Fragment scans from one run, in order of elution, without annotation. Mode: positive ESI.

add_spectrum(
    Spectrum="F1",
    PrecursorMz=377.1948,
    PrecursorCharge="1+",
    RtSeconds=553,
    x=np.array([81.0703, 93.0703, 95.0495, 95.0859, 97.0654, 105.0704, 107.0860, 109.1016, 119.0859, 121.1011, 123.0811, 131.0859, 133.1010, 135.1172, 145.1013, 147.0801, 147.1172, 151.0763, 157.1015, 159.1167, 161.0963, 171.1170, 191.1068, 199.1125, 203.1427, 211.1476, 233.1171, 255.1733, 281.1541, 299.1642, 309.1472, 327.1581, 345.1291, 345.1700, 359.2216, 377.1917]),
    h=np.array([102, 116, 98, 160, 90, 97, 118, 150, 99, 83, 108, 81, 109, 78, 116, 101, 100, 79, 84, 139, 115, 108, 84, 79, 78, 80, 114, 93, 87, 93, 78, 114, 94, 130, 159, 999])
)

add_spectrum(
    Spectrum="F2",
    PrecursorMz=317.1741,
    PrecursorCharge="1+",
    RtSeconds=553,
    x=np.array([81.0705, 93.0705, 95.0496, 95.0861, 105.0702, 107.0859, 109.0651, 109.1016, 119.0861, 121.1016, 123.0807, 133.1015, 135.1168, 145.1015, 149.0963, 159.0809, 159.1164, 171.1168, 173.0965, 189.1284, 197.1333, 199.1121, 211.1127, 215.1074, 239.1068, 239.1435, 253.1588, 257.1173, 257.1534, 271.1699, 281.1538, 285.1489, 299.1280, 299.1645, 299.2005, 317.1736]),
    h=np.array([108, 83, 60, 85, 77, 133, 61, 91, 103, 92, 72, 90, 78, 81, 66, 79, 76, 82, 77, 62, 94, 72, 78, 60, 71, 110, 70, 85, 118, 154, 72, 81, 69, 222, 122, 999])
)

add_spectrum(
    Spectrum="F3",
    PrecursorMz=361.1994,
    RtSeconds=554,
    x=np.array([81.0705, 93.0703, 95.0862, 105.0703, 107.0860, 109.1015, 119.0859, 121.1012, 131.0855, 133.1015, 137.0961, 145.1012, 149.0968, 157.1013, 159.0804, 159.1169, 161.0960, 171.1168, 173.0961, 177.0913, 187.1120, 255.1379, 265.1589, 269.1545, 283.1691, 297.1846, 301.1451, 301.1806, 311.1638, 315.1942, 329.1394, 329.1762, 343.1532, 343.1895, 343.2232, 361.1996]),
    h=np.array([64, 64, 64, 62, 92, 59, 55, 57, 49, 46, 42, 86, 59, 52, 47, 48, 67, 45, 60, 50, 49, 46, 49, 63, 83, 48, 45, 78, 56, 46, 55, 84, 47, 102, 45, 999])
)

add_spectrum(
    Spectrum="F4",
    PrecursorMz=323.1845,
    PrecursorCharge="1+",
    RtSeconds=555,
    x=np.array([81.0704, 93.0705, 95.0859, 97.0654, 105.0702, 107.0857, 109.1017, 111.0808, 119.0854, 121.1013, 123.0806, 123.1168, 133.1014, 137.0963, 147.1171, 155.1065, 157.1014, 159.1170, 161.0966, 163.1111, 171.1171, 185.1330, 187.1119, 189.0911, 203.1434, 207.1023, 217.1234, 245.1539, 259.1327, 259.1693, 287.1645, 287.2007, 291.1597, 305.1746, 305.2120, 323.1831]),
    h=np.array([200, 245, 355, 209, 200, 324, 241, 174, 293, 382, 202, 223, 271, 189, 214, 179, 176, 203, 220, 297, 235, 230, 173, 193, 185, 177, 184, 312, 256, 184, 195, 183, 316, 394, 172, 999])
)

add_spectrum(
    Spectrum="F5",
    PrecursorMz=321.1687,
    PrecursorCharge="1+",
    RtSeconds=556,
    x=np.array([81.0705, 95.0860, 105.0703, 107.0858, 109.1018, 117.0549, 119.0857, 121.0652, 123.0810, 131.0856, 133.1013, 135.0806, 135.1170, 145.1013, 147.0807, 147.1171, 157.1016, 159.1168, 171.1168, 173.0964, 173.1329, 175.1121, 179.0707, 187.1123, 211.1126, 215.1428, 229.1234, 243.1380, 255.0873, 261.1490, 275.1639, 285.1842, 289.1444, 303.1591, 303.1943, 321.1682]),
    h=np.array([171, 221, 144, 270, 166, 402, 188, 122, 143, 122, 120, 162, 125, 216, 165, 130, 158, 199, 123, 136, 155, 142, 258, 131, 134, 135, 198, 169, 121, 174, 163, 119, 165, 271, 369, 999])
)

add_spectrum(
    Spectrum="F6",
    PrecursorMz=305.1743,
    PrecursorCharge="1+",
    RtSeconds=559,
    x=np.array([81.0706, 95.0861, 105.0703, 107.0860, 109.1016, 119.0858, 121.1014, 131.0856, 133.1013, 135.0804, 145.1014, 151.0756, 157.1013, 159.1168, 171.1171, 175.1118, 185.1327, 189.0911, 199.1122, 199.1482, 203.1066, 213.1269, 227.1426, 231.1019, 231.1387, 241.1584, 245.1180, 245.1532, 259.1694, 269.1533, 273.1137, 273.1495, 287.1293, 287.1646, 287.2008, 305.1735]),
    h=np.array([102, 116, 86, 109, 119, 136, 93, 86, 115, 109, 111, 91, 125, 171, 95, 100, 91, 86, 94, 114, 82, 131, 139, 84, 145, 117, 101, 245, 183, 84, 109, 97, 82, 366, 150, 999])
)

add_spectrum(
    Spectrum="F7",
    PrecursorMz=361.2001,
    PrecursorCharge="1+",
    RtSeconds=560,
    x=np.array([81.0705, 83.0861, 93.0704, 95.0861, 105.0702, 107.0857, 109.0650, 109.1016, 119.0858, 121.1018, 131.0856, 135.1171, 136.1200, 145.1016, 147.0804, 157.1012, 159.0806, 159.1173, 161.0962, 171.1167, 173.0961, 183.1166, 213.1276, 255.1038, 255.1746, 265.1587, 269.1541, 283.1693, 301.1451, 301.1796, 311.1649, 315.1103, 315.1977, 329.1738, 343.1902, 361.1996]),
    h=np.array([79, 63, 77, 83, 94, 138, 53, 66, 89, 113, 58, 104, 66, 77, 83, 71, 50, 70, 62, 50, 63, 59, 61, 56, 67, 64, 51, 65, 51, 71, 73, 64, 56, 114, 134, 999])
)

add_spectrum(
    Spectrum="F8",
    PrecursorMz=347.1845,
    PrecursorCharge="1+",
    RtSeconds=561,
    x=np.array([80.9485, 81.0705, 93.0705, 95.0863, 105.0702, 107.0861, 109.0653, 109.1017, 119.0859, 121.1015, 133.1016, 135.0810, 137.0963, 145.1013, 157.1016, 159.1174, 165.0914, 171.1172, 173.0962, 175.1119, 185.1326, 187.1121, 197.1333, 213.1275, 237.1279, 241.1219, 255.1391, 269.1532, 283.1703, 287.1651, 301.1805, 311.1633, 315.1590, 329.1742, 329.2119, 347.1831]),
    h=np.array([76, 75, 79, 85, 71, 110, 87, 92, 107, 82, 72, 94, 74, 90, 109, 81, 59, 71, 67, 61, 63, 78, 64, 59, 62, 62, 78, 102, 73, 100, 100, 81, 151, 209, 81, 999])
)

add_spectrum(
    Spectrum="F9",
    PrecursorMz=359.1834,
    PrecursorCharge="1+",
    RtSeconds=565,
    x=np.array([81.0705, 93.0704, 95.0861, 107.0860, 109.0652, 109.1017, 119.0858, 121.1014, 133.1013, 135.0806, 145.1013, 149.0964, 151.0752, 157.1012, 159.1174, 161.0960, 169.1015, 173.0961, 185.1321, 187.1115, 197.1334, 199.1119, 203.1078, 213.1279, 225.1280, 239.1435, 267.1375, 281.1549, 295.1696, 299.1649, 309.1491, 323.1645, 327.1598, 341.1754, 341.2121, 359.1831]),
    h=np.array([39, 50, 53, 57, 30, 51, 41, 34, 41, 30, 34, 38, 26, 29, 37, 30, 27, 33, 26, 31, 27, 30, 27, 27, 28, 29, 26, 43, 35, 44, 39, 36, 40, 65, 59, 999])
)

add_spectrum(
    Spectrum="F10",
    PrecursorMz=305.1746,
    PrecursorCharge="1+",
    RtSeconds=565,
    x=np.array([81.0704, 93.0703, 95.0860, 107.0858, 109.1015, 119.0859, 121.1015, 123.0808, 133.1013, 135.0802, 143.0856, 145.1011, 149.0960, 157.1013, 159.1164, 171.1167, 175.1118, 185.1326, 193.0500, 199.1117, 199.1486, 203.1067, 213.1275, 227.1427, 231.1009, 231.1388, 241.1588, 245.1175, 245.1535, 259.1696, 269.1537, 273.1482, 287.0280, 287.1645, 287.2001, 305.1734]),
    h=np.array([143, 126, 196, 178, 199, 159, 176, 110, 140, 127, 114, 175, 120, 157, 141, 183, 111, 121, 122, 124, 108, 120, 123, 234, 117, 143, 156, 107, 261, 179, 135, 192, 195, 359, 153, 999])
)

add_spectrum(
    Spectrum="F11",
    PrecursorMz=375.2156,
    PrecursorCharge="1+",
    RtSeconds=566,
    x=np.array([81.0704, 93.0703, 95.0858, 105.0699, 107.0855, 109.1017, 119.0857, 123.0806, 123.1168, 133.1012, 135.0806, 137.0962, 145.1010, 149.0962, 157.1010, 161.0958, 163.1119, 165.0894, 173.1322, 175.1124, 177.0903, 189.0912, 193.1220, 199.1118, 203.1060, 283.1338, 283.1686, 297.1855, 329.2111, 334.1701, 339.1926, 343.1533, 343.1912, 357.1674, 357.2055, 375.2148]),
    h=np.array([107, 63, 91, 61, 121, 86, 91, 76, 72, 95, 60, 63, 84, 102, 66, 63, 75, 94, 58, 62, 59, 61, 72, 60, 188, 59, 78, 90, 55, 91, 121, 123, 95, 62, 121, 999])
)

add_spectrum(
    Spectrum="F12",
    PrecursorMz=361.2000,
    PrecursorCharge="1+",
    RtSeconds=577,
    x=np.array([81.0705, 93.0705, 95.0859, 105.0699, 107.0862, 109.0652, 109.1013, 115.0758, 119.0860, 121.1009, 123.0808, 123.1172, 131.0859, 133.1015, 145.1013, 147.1169, 149.0966, 157.1017, 159.1168, 161.0963, 171.1168, 201.1278, 213.1277, 227.1435, 241.1585, 265.1595, 269.1534, 283.1690, 287.1642, 301.1811, 311.1647, 325.1793, 329.1742, 343.1898, 343.2283, 361.1983]),
    h=np.array([89, 66, 158, 129, 124, 79, 122, 77, 104, 138, 69, 62, 80, 116, 102, 69, 72, 106, 93, 70, 67, 64, 76, 62, 71, 87, 77, 118, 123, 67, 75, 82, 200, 130, 74, 999])
)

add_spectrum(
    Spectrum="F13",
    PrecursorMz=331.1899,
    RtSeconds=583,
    x=np.array([81.0704, 84.0814, 93.0705, 95.0860, 98.0969, 105.0701, 107.0861, 109.1014, 119.0855, 121.1015, 133.1014, 143.0855, 145.1016, 151.0752, 157.1015, 159.1172, 161.0963, 169.1013, 171.1173, 173.0966, 185.1328, 187.1115, 197.1335, 201.1275, 211.1122, 217.1229, 229.1232, 253.1593, 271.1356, 271.1680, 285.1850, 299.1353, 313.1430, 313.1798, 313.2161, 331.1895]),
    h=np.array([252, 254, 107, 159, 180, 98, 142, 141, 143, 104, 107, 94, 134, 107, 96, 91, 118, 91, 104, 105, 93, 92, 99, 126, 111, 94, 107, 132, 100, 158, 229, 182, 120, 269, 143, 999])
)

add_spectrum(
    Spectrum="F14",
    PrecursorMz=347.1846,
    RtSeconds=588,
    x=np.array([81.0705, 91.0548, 93.0704, 95.0496, 95.0860, 105.0704, 107.0860, 109.1017, 119.0856, 121.1015, 131.0858, 133.1012, 135.0807, 135.1170, 145.1011, 149.0962, 157.1017, 159.1169, 161.0964, 171.1172, 213.1273, 227.1439, 241.1583, 255.1382, 255.1736, 269.1540, 287.1642, 297.1848, 301.1795, 301.2161, 311.1657, 315.1584, 315.1958, 329.1732, 329.2115, 347.1826]),
    h=np.array([78, 56, 75, 57, 101, 74, 63, 84, 98, 91, 59, 88, 54, 61, 103, 61, 56, 53, 56, 58, 69, 66, 56, 85, 54, 78, 58, 54, 64, 62, 55, 96, 58, 83, 124, 999])
)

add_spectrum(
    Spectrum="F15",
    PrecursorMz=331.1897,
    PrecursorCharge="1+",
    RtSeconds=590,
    x=np.array([81.0704, 93.0703, 95.0859, 105.0703, 107.0860, 109.0652, 109.1015, 119.0857, 121.1013, 133.1013, 137.0963, 145.1012, 149.0959, 157.1014, 159.1168, 161.0963, 169.1013, 173.0962, 183.1168, 187.1120, 215.1063, 225.1270, 229.1223, 253.1228, 253.1590, 257.1544, 267.1740, 271.1694, 281.1541, 285.1849, 295.1683, 299.1275, 299.1638, 313.1798, 313.2166, 331.1890]),
    h=np.array([137, 110, 128, 112, 142, 91, 127, 145, 150, 190, 100, 93, 96, 120, 120, 86, 102, 94, 100, 97, 94, 98, 96, 89, 100, 96, 95, 188, 85, 175, 85, 98, 188, 345, 102, 999])
)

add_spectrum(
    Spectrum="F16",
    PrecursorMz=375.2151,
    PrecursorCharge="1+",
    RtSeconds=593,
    x=np.array([81.0706, 85.0654, 93.0705, 95.0861, 105.0702, 107.0857, 109.0650, 109.1015, 119.0857, 121.1016, 123.0808, 131.0859, 133.1013, 135.0807, 147.1173, 149.0966, 157.1015, 159.1173, 161.0964, 169.1017, 171.1170, 173.0966, 199.1119, 201.1278, 223.1482, 229.1220, 297.1857, 311.1637, 315.1962, 339.1958, 339.2317, 343.1898, 343.2277, 357.2058, 357.2424, 375.2147]),
    h=np.array([48, 33, 43, 74, 36, 77, 36, 80, 87, 52, 43, 43, 51, 34, 38, 40, 37, 46, 40, 36, 42, 35, 34, 33, 36, 36, 55, 33, 45, 48, 36, 50, 35, 62, 47, 999])
)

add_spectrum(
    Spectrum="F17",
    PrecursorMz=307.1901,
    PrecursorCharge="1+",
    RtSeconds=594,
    x=np.array([81.0704, 83.0863, 93.0704, 95.0859, 105.0705, 107.0858, 109.1016, 119.0858, 121.1014, 123.0806, 123.1170, 131.0858, 133.1017, 141.1274, 145.1007, 147.0805, 147.1170, 149.0966, 159.0798, 159.1169, 173.0962, 173.1323, 187.1111, 187.1476, 191.1068, 201.1277, 215.1433, 229.1588, 247.1324, 247.1691, 257.1535, 261.1852, 275.1642, 289.1806, 289.2164, 307.1891]),
    h=np.array([275, 180, 142, 230, 148, 216, 282, 175, 204, 189, 835, 144, 149, 999, 245, 139, 135, 150, 151, 214, 283, 210, 165, 151, 156, 146, 225, 563, 175, 226, 292, 261, 351, 536, 151, 673])
)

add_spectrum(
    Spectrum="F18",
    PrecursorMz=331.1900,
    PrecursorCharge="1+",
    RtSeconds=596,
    x=np.array([81.0705, 93.0704, 95.0496, 95.0859, 105.0705, 107.0857, 109.1016, 119.0854, 121.1014, 123.0808, 133.1014, 135.0806, 137.0966, 143.0857, 145.1015, 147.1169, 149.0963, 157.1017, 161.0967, 171.1173, 173.0965, 183.1174, 185.1330, 197.1330, 211.1120, 225.1646, 253.1598, 257.1540, 271.1705, 285.1852, 295.1705, 299.1653, 313.1440, 313.1802, 313.2175, 331.1891]),
    h=np.array([200, 127, 105, 249, 152, 190, 192, 149, 173, 118, 236, 121, 101, 102, 115, 105, 117, 100, 113, 111, 101, 112, 109, 139, 108, 95, 158, 144, 192, 167, 95, 195, 103, 407, 147, 999])
)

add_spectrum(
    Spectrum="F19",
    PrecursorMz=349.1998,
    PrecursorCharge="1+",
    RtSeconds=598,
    x=np.array([81.0704, 93.0703, 95.0860, 105.0706, 107.0861, 109.0653, 109.1013, 117.0551, 119.0857, 121.1015, 123.0809, 123.1173, 133.1011, 135.0807, 135.1172, 137.0962, 145.1015, 147.0806, 147.1172, 149.0965, 159.0809, 159.1170, 161.0962, 161.1325, 175.1130, 211.1126, 257.1539, 271.1701, 285.1482, 289.1809, 313.1802, 313.2168, 317.1736, 331.1895, 331.2271, 349.1982]),
    h=np.array([128, 86, 154, 97, 121, 85, 157, 81, 125, 101, 115, 88, 122, 62, 69, 63, 94, 75, 84, 83, 71, 86, 65, 72, 62, 63, 85, 84, 69, 78, 68, 68, 127, 90, 97, 999])
)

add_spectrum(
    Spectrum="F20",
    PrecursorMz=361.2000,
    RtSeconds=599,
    x=np.array([79.0547, 81.0705, 93.0703, 95.0495, 95.0861, 105.0706, 107.0859, 109.0652, 109.1014, 119.0859, 121.1014, 123.0806, 131.0859, 133.1013, 135.0808, 135.1170, 137.0962, 145.1013, 151.0751, 157.1016, 159.1169, 161.0964, 171.1173, 173.1324, 187.1120, 213.1271, 255.1369, 269.1541, 283.1696, 297.1483, 301.1797, 315.1952, 329.1746, 343.1902, 343.2275, 361.1969]),
    h=np.array([145, 257, 166, 119, 285, 228, 268, 180, 215, 197, 188, 156, 131, 223, 140, 122, 173, 167, 144, 155, 163, 124, 132, 141, 124, 140, 172, 207, 188, 127, 156, 139, 309, 295, 247, 999])
)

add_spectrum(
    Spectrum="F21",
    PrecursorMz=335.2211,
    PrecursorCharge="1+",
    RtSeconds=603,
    x=np.array([81.0706, 93.0704, 95.0861, 105.0702, 107.0861, 109.0652, 109.1016, 117.0550, 119.0858, 121.1013, 123.0805, 123.1171, 133.1012, 135.1168, 145.1012, 147.0803, 147.1169, 151.0758, 157.1014, 159.1165, 161.0963, 171.1172, 173.0962, 173.1328, 191.1068, 201.1273, 243.1379, 257.1542, 275.2007, 285.1853, 299.2008, 303.1584, 303.1946, 317.1768, 317.2107, 335.2198]),
    h=np.array([224, 180, 299, 166, 280, 175, 309, 434, 200, 253, 221, 155, 230, 164, 149, 214, 186, 136, 127, 192, 162, 132, 130, 198, 130, 151, 161, 134, 311, 169, 130, 138, 141, 122, 314, 999])
)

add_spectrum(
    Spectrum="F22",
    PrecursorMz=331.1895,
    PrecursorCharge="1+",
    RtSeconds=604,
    x=np.array([81.0705, 85.0654, 91.0548, 93.0703, 95.0860, 105.0701, 107.0859, 109.0650, 109.1015, 119.0856, 121.1013, 131.0856, 133.1012, 135.0806, 137.0964, 145.1015, 147.1169, 149.0958, 157.1015, 159.1171, 161.0963, 171.1171, 183.1167, 197.1323, 211.1482, 225.1276, 229.1214, 253.1590, 257.1537, 271.1686, 281.1538, 285.1851, 299.1647, 313.1799, 313.2157, 331.1888]),
    h=np.array([146, 107, 103, 145, 171, 97, 154, 104, 208, 176, 133, 98, 201, 143, 96, 139, 103, 158, 111, 125, 106, 115, 126, 100, 141, 111, 104, 150, 123, 209, 102, 162, 201, 320, 112, 999])
)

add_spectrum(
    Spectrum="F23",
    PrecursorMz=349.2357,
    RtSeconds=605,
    x=np.array([81.0706, 83.0863, 93.0706, 95.0498, 95.0861, 105.0704, 107.0858, 109.0652, 109.1017, 119.0856, 121.0656, 121.1014, 123.0807, 123.1171, 131.0860, 133.1015, 135.1170, 137.0964, 143.0855, 145.1017, 147.0807, 147.1171, 149.0961, 157.1012, 159.1167, 161.0964, 173.1328, 183.1170, 187.1117, 229.1229, 271.1695, 289.1813, 317.1737, 331.1921, 331.2278, 349.2357]),
    h=np.array([85, 51, 56, 51, 131, 71, 102, 76, 90, 107, 48, 81, 92, 61, 58, 79, 66, 68, 47, 60, 51, 73, 51, 59, 85, 70, 51, 60, 62, 49, 52, 52, 70, 58, 86, 999])
)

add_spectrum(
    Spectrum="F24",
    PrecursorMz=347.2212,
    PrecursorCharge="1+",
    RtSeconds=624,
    x=np.array([81.0705, 93.0702, 95.0859, 105.0703, 107.0858, 109.0651, 109.1010, 119.0858, 121.1014, 123.0806, 123.1169, 131.0858, 133.1012, 135.1171, 145.1013, 147.1170, 149.0965, 149.1326, 157.1012, 159.1170, 161.1325, 171.1167, 185.1328, 199.1116, 241.1212, 241.1956, 255.1390, 269.1901, 273.1855, 287.1994, 297.1854, 315.1584, 315.1960, 329.1746, 329.2121, 347.2203]),
    h=np.array([232, 211, 345, 220, 211, 122, 261, 361, 272, 141, 157, 157, 215, 142, 218, 215, 157, 181, 199, 207, 117, 157, 150, 172, 124, 169, 119, 142, 246, 181, 220, 143, 299, 165, 238, 999])
)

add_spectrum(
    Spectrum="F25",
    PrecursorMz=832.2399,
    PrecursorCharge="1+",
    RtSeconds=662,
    x=np.array([75.0268, 91.0579, 91.9511, 93.0706, 95.0860, 114.0737, 121.1008, 149.0449, 167.0555, 184.0738, 190.0716, 221.0843, 225.0428, 227.0233, 239.0949, 266.9991, 268.9781, 281.0516, 283.0308, 285.0096, 295.1029, 299.0617, 303.0196, 322.0770, 324.9882, 342.9972, 344.9760, 355.0699, 359.0284, 367.9928, 373.0811, 415.0365, 418.9953, 429.0880, 503.1033, 674.5113]),
    h=np.array([26, 568, 25, 17, 15, 99, 16, 218, 354, 31, 32, 232, 230, 53, 532, 21, 99, 118, 66, 386, 35, 874, 67, 21, 22, 45, 123, 999, 293, 15, 143, 103, 89, 77, 22, 14])
)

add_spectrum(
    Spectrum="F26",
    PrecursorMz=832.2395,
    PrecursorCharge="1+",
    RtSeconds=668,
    x=np.array([75.0265, 91.0579, 93.0370, 95.0863, 114.0736, 149.0449, 167.0554, 190.0709, 221.0844, 221.1047, 223.0643, 225.0429, 227.0220, 229.0010, 239.0949, 266.9997, 268.9783, 281.0508, 283.0309, 285.0096, 295.1037, 299.0616, 303.0200, 322.0778, 341.0186, 342.9977, 344.9759, 355.0699, 359.0281, 373.0808, 400.9843, 415.0364, 418.9948, 429.0884, 489.0537, 503.1040]),
    h=np.array([16, 591, 20, 15, 92, 197, 366, 18, 216, 15, 14, 274, 55, 12, 578, 22, 118, 122, 64, 421, 32, 999, 75, 14, 33, 33, 152, 963, 293, 143, 15, 117, 95, 83, 14, 20])
)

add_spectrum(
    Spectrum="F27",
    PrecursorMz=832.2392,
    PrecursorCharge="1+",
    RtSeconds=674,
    x=np.array([75.0265, 91.0579, 93.0367, 114.0737, 149.0449, 167.0554, 184.0730, 190.0713, 221.0843, 223.0632, 225.0427, 227.0223, 239.0949, 266.9989, 268.9782, 281.0510, 283.0298, 285.0096, 295.1027, 299.0616, 303.0202, 322.0776, 324.9871, 339.0403, 341.0179, 342.9975, 344.9763, 355.0698, 359.0284, 367.9933, 373.0807, 400.9886, 415.0365, 418.9949, 429.0876, 503.1054]),
    h=np.array([26, 664, 18, 106, 255, 386, 13, 23, 260, 11, 294, 71, 620, 29, 117, 125, 78, 480, 22, 994, 96, 20, 17, 16, 28, 31, 188, 999, 293, 11, 143, 11, 102, 98, 76, 23])
)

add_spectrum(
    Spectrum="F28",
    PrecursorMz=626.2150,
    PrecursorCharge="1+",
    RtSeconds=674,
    x=np.array([75.0265, 81.0703, 85.0654, 91.0579, 93.0703, 95.0859, 107.0856, 109.1016, 114.0738, 121.1014, 123.1171, 133.1014, 135.1168, 149.0451, 163.1117, 167.0551, 223.0635, 225.0426, 227.0222, 266.9993, 268.9779, 281.0505, 283.0313, 285.0094, 297.0826, 299.0614, 303.0208, 324.9846, 341.0171, 342.9984, 355.0698, 359.0285, 371.1007, 373.0811, 429.0881, 445.1158]),
    h=np.array([30, 65, 33, 662, 30, 58, 61, 71, 136, 35, 38, 51, 37, 79, 40, 119, 499, 363, 106, 34, 212, 129, 69, 662, 74, 720, 85, 34, 45, 50, 999, 341, 286, 115, 124, 35])
)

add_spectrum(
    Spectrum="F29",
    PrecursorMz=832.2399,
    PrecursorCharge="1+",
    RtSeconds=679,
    x=np.array([75.0266, 91.0579, 93.0368, 114.0736, 149.0448, 167.0554, 184.0733, 190.0709, 221.0844, 223.0632, 225.0428, 227.0214, 239.0948, 267.0005, 268.9784, 281.0509, 283.0304, 285.0095, 295.1007, 299.0616, 303.0199, 322.0772, 324.9868, 341.0180, 342.9966, 344.9760, 355.0699, 359.0283, 367.9933, 373.0806, 400.9827, 415.0359, 418.9950, 429.0881, 489.0556, 503.1074]),
    h=np.array([15, 588, 15, 112, 232, 364, 15, 19, 251, 17, 270, 46, 554, 27, 124, 113, 75, 410, 30, 900, 74, 16, 16, 26, 36, 173, 999, 281, 10, 129, 15, 108, 93, 75, 14, 17])
)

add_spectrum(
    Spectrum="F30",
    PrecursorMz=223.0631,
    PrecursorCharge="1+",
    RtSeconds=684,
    x=np.array([79.0550, 81.0704, 83.0861, 85.0769, 93.0703, 95.0861, 107.0858, 111.0920, 119.0858, 121.1012, 123.0805, 135.0805, 135.1166, 136.0872, 137.0602, 138.1013, 145.1014, 153.0552, 163.1121, 164.0822, 164.1054, 164.1184, 167.0698, 177.0907, 177.1141, 177.1279, 177.8456, 180.1243, 187.1499, 205.0869, 205.1223, 206.1397, 223.0634]),
    h=np.array([164, 134, 242, 119, 176, 179, 323, 203, 171, 353, 157, 147, 206, 398, 162, 111, 216, 120, 367, 254, 120, 162, 136, 213, 271, 124, 120, 144, 153, 142, 399, 152, 999])
)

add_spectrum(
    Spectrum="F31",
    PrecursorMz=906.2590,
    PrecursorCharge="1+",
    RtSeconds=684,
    x=np.array([81.9162, 91.0580, 93.0367, 95.0861, 104.1077, 114.0738, 149.0448, 167.0554, 217.1430, 218.9694, 221.0840, 223.0649, 225.0423, 227.0224, 239.0953, 268.9793, 281.0510, 281.7944, 283.0292, 285.0095, 295.1028, 299.0618, 303.0208, 303.1638, 341.0163, 342.9968, 344.9788, 355.0698, 359.0284, 373.0804, 415.0374, 418.9941, 429.0887, 496.6546, 659.6964, 763.6635]),
    h=np.array([36, 712, 50, 61, 43, 128, 346, 543, 41, 40, 390, 46, 504, 117, 757, 127, 147, 39, 73, 471, 71, 872, 47, 41, 72, 126, 110, 860, 999, 96, 77, 114, 605, 54, 42, 44])
)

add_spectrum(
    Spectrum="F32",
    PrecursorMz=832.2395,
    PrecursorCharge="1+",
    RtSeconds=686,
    x=np.array([75.0266, 91.0579, 93.0371, 114.0736, 149.0449, 167.0554, 190.0712, 221.0843, 223.0636, 225.0428, 227.0221, 239.0949, 266.9987, 268.9783, 281.0507, 283.0306, 285.0096, 295.1035, 299.0616, 303.0203, 322.0777, 324.9862, 341.0165, 342.9968, 344.9758, 355.0698, 359.0282, 373.0801, 400.9809, 415.0368, 418.9960, 429.0887, 433.0497, 460.9517, 489.0562, 503.1059]),
    h=np.array([17, 565, 18, 90, 203, 360, 15, 215, 15, 245, 53, 552, 21, 108, 115, 79, 424, 22, 917, 67, 16, 24, 26, 31, 147, 999, 299, 139, 13, 117, 85, 75, 10, 12, 12, 19])
)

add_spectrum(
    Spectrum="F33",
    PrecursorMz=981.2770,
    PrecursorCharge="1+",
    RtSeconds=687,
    x=np.array([91.0580, 114.0734, 133.1020, 139.1730, 149.0448, 167.0553, 168.0558, 221.0846, 222.0860, 225.0433, 226.0225, 226.0437, 227.0229, 239.0949, 240.0966, 276.3241, 281.0513, 282.0556, 285.0092, 286.0105, 299.0613, 300.0622, 303.0201, 314.7205, 344.9780, 345.9768, 355.0699, 356.0711, 359.0282, 360.0290, 362.6975, 415.0360, 429.0863, 430.0883, 504.1135, 655.6373]),
    h=np.array([556, 52, 45, 44, 243, 420, 111, 280, 73, 400, 45, 132, 111, 558, 207, 48, 134, 58, 211, 107, 999, 457, 72, 54, 151, 81, 282, 182, 466, 294, 49, 89, 219, 194, 71, 57])
)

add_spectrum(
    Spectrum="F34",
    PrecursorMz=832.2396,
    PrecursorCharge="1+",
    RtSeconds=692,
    x=np.array([75.0268, 91.0579, 93.0369, 114.0736, 149.0449, 167.0554, 190.0718, 221.0844, 223.0630, 225.0429, 227.0224, 239.0949, 266.9994, 268.9779, 281.0507, 283.0300, 285.0095, 295.1028, 299.0616, 303.0201, 322.0770, 324.9858, 341.0168, 342.9971, 344.9763, 355.0699, 359.0285, 367.9903, 373.0804, 400.9843, 415.0362, 418.9945, 429.0891, 503.1080]),
    h=np.array([14, 570, 19, 96, 190, 310, 26, 223, 12, 257, 62, 543, 29, 101, 124, 68, 425, 19, 867, 65, 16, 23, 28, 24, 124, 999, 262, 11, 133, 15, 113, 91, 77, 20])
)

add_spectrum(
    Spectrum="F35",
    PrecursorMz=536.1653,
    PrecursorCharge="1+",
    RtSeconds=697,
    x=np.array([91.0579, 114.0736, 149.0448, 167.0554, 190.0713, 221.0842, 223.0635, 225.0428, 227.0220, 239.0949, 266.9986, 281.0508, 283.0302, 299.0616, 322.0768, 341.0165, 344.9761, 359.0281, 367.9928, 415.0366, 503.1072]),
    h=np.array([125, 26, 195, 263, 15, 37, 43, 55, 13, 79, 15, 160, 78, 999, 20, 10, 165, 77, 12, 115, 32])
)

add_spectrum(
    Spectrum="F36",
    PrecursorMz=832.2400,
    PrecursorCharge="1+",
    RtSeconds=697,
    x=np.array([75.0266, 91.0579, 93.0369, 114.0737, 149.0449, 167.0554, 190.0713, 221.0844, 223.0635, 225.0429, 227.0224, 239.0949, 266.9989, 268.9782, 281.0508, 283.0302, 285.0096, 295.1026, 299.0616, 303.0204, 322.0781, 324.9859, 326.9637, 341.0176, 342.9967, 344.9763, 355.0699, 359.0283, 359.0736, 367.9923, 373.0804, 415.0366, 418.9946, 429.0887, 447.3498, 503.1075]),
    h=np.array([20, 577, 17, 101, 204, 333, 22, 219, 12, 260, 57, 544, 22, 98, 121, 66, 389, 22, 899, 70, 15, 16, 10, 27, 28, 148, 999, 261, 11, 12, 144, 109, 96, 83, 11, 24])
)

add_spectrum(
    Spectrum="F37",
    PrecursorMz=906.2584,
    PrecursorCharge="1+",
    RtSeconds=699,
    x=np.array([75.0269, 91.0579, 104.1067, 114.0736, 122.9004, 127.9134, 149.0449, 167.0555, 169.0654, 221.0841, 224.2220, 225.0430, 227.0231, 239.0949, 264.7652, 268.9786, 279.3467, 281.0504, 283.0304, 285.0098, 287.2052, 295.1024, 299.0618, 303.0200, 324.9862, 341.0176, 342.9965, 344.9743, 355.0699, 359.0284, 373.0795, 415.0380, 418.9947, 429.0891, 447.0990, 889.8904]),
    h=np.array([40, 878, 36, 138, 33, 30, 330, 519, 33, 385, 29, 549, 151, 678, 32, 129, 33, 159, 77, 485, 33, 73, 867, 81, 54, 131, 150, 194, 857, 999, 61, 60, 92, 569, 41, 43])
)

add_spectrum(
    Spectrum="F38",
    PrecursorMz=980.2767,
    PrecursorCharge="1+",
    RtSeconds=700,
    x=np.array([75.0268, 91.0580, 93.0704, 95.0859, 107.0863, 114.0735, 149.0451, 167.0554, 221.0848, 225.0430, 227.0223, 234.1571, 239.0947, 244.9900, 268.9784, 281.0504, 283.0306, 285.0099, 295.1043, 299.0616, 303.0203, 324.9515, 324.9865, 341.0182, 342.9976, 344.9764, 355.0703, 359.0285, 373.0802, 415.0390, 418.9966, 429.0891, 503.1042, 545.0770, 796.7291, 972.5775]),
    h=np.array([24, 497, 38, 35, 29, 86, 276, 421, 211, 377, 52, 24, 479, 26, 73, 138, 74, 199, 30, 999, 42, 27, 50, 59, 48, 148, 373, 537, 51, 107, 66, 249, 35, 26, 30, 29])
)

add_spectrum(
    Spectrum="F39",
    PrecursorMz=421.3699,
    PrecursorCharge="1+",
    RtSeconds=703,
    x=np.array([81.0705, 83.0860, 85.1017, 95.0860, 96.0565, 97.1018, 107.0857, 109.1017, 117.0169, 119.0856, 123.1166, 135.0813, 135.1164, 145.1016, 151.1494, 153.0909, 250.1587, 251.1667, 265.1828, 284.2663, 308.2370, 314.6847, 317.9554, 322.2534, 336.2685, 350.2841, 364.2999, 378.3150, 392.3309, 393.4250]),
    h=np.array([30, 24, 11, 50, 13, 26, 19, 37, 11, 16, 11, 12, 14, 14, 17, 13, 69, 25, 15, 23, 90, 11, 14, 244, 999, 853, 471, 245, 195, 17])
)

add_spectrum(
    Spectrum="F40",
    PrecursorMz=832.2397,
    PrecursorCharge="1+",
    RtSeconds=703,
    x=np.array([75.0264, 91.0579, 93.0371, 114.0737, 149.0449, 167.0553, 190.0709, 221.0844, 225.0429, 227.0217, 229.0016, 239.0948, 266.9981, 268.9783, 281.0506, 283.0304, 285.0096, 295.1040, 299.0616, 303.0200, 322.0769, 324.9865, 341.0187, 342.9967, 344.9763, 355.0699, 359.0283, 373.0803, 400.9854, 415.0367, 418.9957, 429.0880, 447.3472, 503.1067]),
    h=np.array([14, 546, 26, 102, 201, 350, 24, 237, 268, 47, 10, 539, 27, 98, 112, 67, 410, 20, 944, 77, 15, 20, 18, 35, 155, 999, 300, 143, 13, 119, 94, 78, 13, 21])
)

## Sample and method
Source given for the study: environmental samples
MS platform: Q Exactive
Preparation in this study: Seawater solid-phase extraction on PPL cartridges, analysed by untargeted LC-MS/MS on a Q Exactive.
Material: coastal sea water DOM
Extract: PPL solid-phase extraction
Project: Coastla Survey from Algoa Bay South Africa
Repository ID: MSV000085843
